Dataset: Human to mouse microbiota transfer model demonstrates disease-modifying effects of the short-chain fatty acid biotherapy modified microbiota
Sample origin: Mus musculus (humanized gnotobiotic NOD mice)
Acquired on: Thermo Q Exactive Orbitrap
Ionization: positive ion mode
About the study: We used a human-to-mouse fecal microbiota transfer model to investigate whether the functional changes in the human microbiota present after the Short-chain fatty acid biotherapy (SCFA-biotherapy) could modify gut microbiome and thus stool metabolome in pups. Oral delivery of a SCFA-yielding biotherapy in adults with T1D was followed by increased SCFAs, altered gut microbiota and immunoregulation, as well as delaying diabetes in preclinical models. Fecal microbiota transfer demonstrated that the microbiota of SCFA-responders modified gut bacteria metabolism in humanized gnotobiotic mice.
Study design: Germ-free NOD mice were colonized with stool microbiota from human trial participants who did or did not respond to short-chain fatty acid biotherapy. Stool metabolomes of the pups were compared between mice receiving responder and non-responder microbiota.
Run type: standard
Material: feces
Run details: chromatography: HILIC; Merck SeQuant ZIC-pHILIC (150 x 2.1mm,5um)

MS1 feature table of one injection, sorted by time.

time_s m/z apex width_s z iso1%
926 203.9562 3.0e5 268 - -
926 340.2040 1.6e5 32 - -
926 117.0661 1.3e5 14 - -
926 240.1431 8.8e4 35 - -
928 342.2660 1.5e5 33 - -
928 540.7795 1.4e5 75 - -
928 464.8826 1.1e5 75 - -
928 166.0648 8.8e4 17 - -
929 498.7899 8.9e4 11 - -
930 340.1911 2.4e5 7 - -
930 340.3409 1.4e5 9 - -
930 220.8880 1.1e5 29 - -
931 456.8047 9.7e4 31 - -
932 480.8209 9.8e4 66 - -
932 150.0917 2.5e5 29 - -
932 396.8683 1.2e5 106 - -
932 174.1130 9.5e4 91 - -
933 180.9402 1.0e5 54 - -
934 139.0125 9.0e4 54 - -
934 256.1547 8.7e4 32 - -
935 542.8540 9.2e4 30 - -
936 434.8132 2.5e5 112 - -
937 143.1546 2.1e5 60 - -
937 324.8598 1.7e5 132 - -
937 227.1993 1.3e5 20 - -
937 165.0791 1.2e5 28 - -
937 350.8391 9.0e4 5 - -
938 116.1436 1.7e5 36 - -
939 120.9725 2.3e5 277 - -
939 580.7664 9.8e4 21 - -
940 340.7191 9.1e4 7 - -
942 212.1293 2.5e5 7 - -
942 240.0871 1.3e5 18 - -
942 160.1811 8.8e4 6 - -
943 212.1121 2.2e5 22 - -
943 343.8961 1.0e5 86 - -
944 340.3282 2.1e5 8 - -
944 212.0557 1.8e5 11 - -
944 340.1808 1.7e5 16 - -
945 332.0574 1.5e5 77 - -
948 313.1762 9.8e4 27 - -
949 212.1352 1.7e5 12 - -
949 199.1288 1.1e5 20 - -
949 113.0711 9.9e4 143 - -
949 176.1034 9.1e4 18 - -
950 195.0659 1.0e5 113 - -
950 166.0644 9.5e4 19 - -
950 702.4965 9.1e4 35 - -
952 325.1135 1.4e5 23 - -
952 361.1544 9.8e4 23 - -
953 340.2264 2.2e5 142 - -
954 326.0499 2.2e5 42 - -
954 212.0618 2.2e5 13 - -
954 340.1903 2.1e5 13 - -
954 340.3159 1.5e5 36 - -
954 227.1388 1.1e5 15 - -
955 381.0794 3.2e5 19 - -
955 148.0396 1.4e5 62 - -
955 166.1070 9.4e4 41 - -
955 332.1638 1.4e5 27 - -
955 462.8515 1.0e5 24 - -
955 126.0552 9.8e4 57 - -
956 106.0500 1.0e5 37 - -
956 129.1025 9.5e4 29 - -
957 340.2942 1.7e5 6 - -
957 302.5654 1.4e5 15 - -
957 348.2575 1.1e5 12 - -
958 89.0711 4.0e5 15 - -
958 198.0767 2.5e5 28 - -
958 187.1447 9.2e4 53 - -
959 160.1811 9.3e4 58 - -
960 307.2132 1.4e5 37 - -
960 227.1992 1.2e5 26 - -
961 196.0610 1.4e5 34 - -
961 542.8529 9.9e4 27 - -
962 270.0833 2.1e5 33 - -
963 146.9259 1.1e5 50 - -
964 212.1121 2.0e5 14 - -
966 413.7916 1.4e5 50 - -
966 137.0810 9.5e4 17 - -
966 340.6926 8.9e4 10 - -
967 212.1230 1.5e5 24 - -
967 646.7415 9.8e4 8 - -
969 195.0487 1.5e5 27 - -
969 265.8862 8.7e4 22 - -
969 386.8520 8.7e4 24 - -
970 453.4100 1.4e5 27 - -
970 104.1071 1.1e5 34 - -
970 412.8288 1.0e5 35 - -
972 162.0765 9.6e4 36 - -
973 291.0930 1.0e5 63 - -
975 212.0631 1.8e5 12 - -
975 340.1936 1.6e5 5 - -
976 398.3251 1.3e5 57 - -
978 312.8926 1.1e5 13 - -
979 211.0800 1.2e5 34 - -
979 220.8874 9.6e4 56 - -
980 226.1803 9.6e4 13 - -
980 286.8603 9.6e4 23 - -
980 332.2585 9.5e4 7 - -
980 222.8848 8.8e4 8 - -
980 340.1790 1.7e5 8 - -
980 212.0560 1.6e5 10 - -
980 453.2783 1.3e5 13 - -
980 173.0812 1.2e5 7 - -
980 146.0814 9.9e4 77 - -
982 90.0915 1.8e5 10 - -
982 160.0893 1.0e5 7 - -
983 340.2041 1.7e5 54 - -
983 227.1991 1.1e5 9 - -
983 373.2582 8.7e4 9 - -
984 218.8960 4.7e5 184 - -
984 212.0679 1.7e5 12 - -
984 121.0398 9.5e4 6 - -
986 89.0711 4.6e5 60 - -
986 182.1542 9.1e4 59 - -
987 340.1921 2.1e5 19 - -
987 212.0621 2.1e5 21 - -
987 340.3396 1.8e5 8 - -
987 212.1346 1.6e5 8 - -
987 115.1231 9.4e4 21 - -
988 450.7879 1.2e5 16 - -
989 122.5473 1.4e5 25 - -
989 386.8518 1.1e5 21 - -
989 542.8571 1.1e5 6 - -
990 390.8310 1.9e5 25 - -
990 101.9843 1.3e5 17 - -
990 280.8870 1.1e5 7 - -
990 212.9362 9.2e4 33 - -
991 114.1279 9.8e4 34 - -
991 227.1525 9.6e4 11 - -
992 453.2782 1.4e5 7 - -
992 266.0889 1.1e5 17 - -
992 281.9216 1.1e5 77 - -
992 166.1076 1.0e5 38 - -
993 340.3159 1.3e5 13 - -
993 183.1022 1.0e5 43 - -
993 97.9951 9.3e4 9 - -
993 317.1722 9.1e4 11 - -
994 88.0758 2.0e5 118 - -
996 427.0953 3.8e5 21 1 25
997 160.0533 1.3e5 11 - -
998 250.8923 3.1e5 112 - -
998 158.0969 1.2e5 132 - -
998 166.0645 8.7e4 27 - -
999 209.0692 1.5e5 147 - -
999 392.8557 9.0e4 10 - -
1000 160.9017 1.6e5 94 - -
1000 333.1467 1.0e5 60 - -
1000 226.1803 1.0e5 16 - -
1002 102.0340 1.9e5 24 - -
1002 340.2942 1.7e5 18 - -
1002 456.8045 1.3e5 22 - -
1002 212.1170 2.4e5 15 - -
1002 212.0682 1.5e5 10 - -
1002 302.5655 1.4e5 66 - -
1002 453.4099 1.3e5 11 - -
1003 340.2040 1.7e5 11 - -
1003 160.0580 1.4e5 9 - -
1003 196.0609 1.0e5 8 - -
1003 227.1989 1.0e5 13 - -
1003 195.0659 8.9e4 30 - -
1004 340.1811 2.7e5 7 - -
1004 191.0669 1.2e5 30 - -
1004 250.1890 1.0e5 105 - -
1004 155.1071 8.7e4 27 - -
1006 342.8599 1.3e5 36 - -
1006 350.8391 1.3e5 39 - -
1006 118.0501 1.0e5 84 - -
1007 178.9035 3.8e5 160 - -
1007 745.0869 3.3e5 22 - -
1007 277.7310 1.2e5 16 - -
1007 622.0349 1.1e5 20 - -
1008 462.3503 1.3e5 70 - -
1008 318.8435 1.1e5 92 - -
1009 184.9206 2.9e5 157 - -
1010 212.0788 1.7e5 8 - -
1010 766.0634 1.5e5 29 - -
1011 123.0555 4.9e5 60 - -
1011 160.0946 2.0e5 10 - -
1011 212.1231 1.4e5 8 - -
1011 413.7915 1.2e5 45 - -
1011 317.1719 9.2e4 12 - -
1012 102.1279 3.7e5 42 - -
1012 158.0968 1.1e5 57 - -
1012 288.1105 9.5e4 11 - -
1012 415.1206 9.1e4 10 - -
1013 389.1934 2.5e5 31 - -
1013 212.1763 9.3e4 69 - -
1014 340.2167 4.0e5 455 - -
1014 177.0867 1.7e5 38 - -
1014 453.2782 1.6e5 19 - -
1014 472.3782 1.4e5 114 - -
1014 162.0764 1.2e5 5 - -
1014 679.4518 1.1e5 41 - -
1014 398.3248 1.0e5 23 - -
1014 149.0599 8.9e4 9 - -
1014 702.4959 8.8e4 7 - -
1015 179.1081 2.1e5 95 - -
1015 139.0124 9.7e4 20 - -
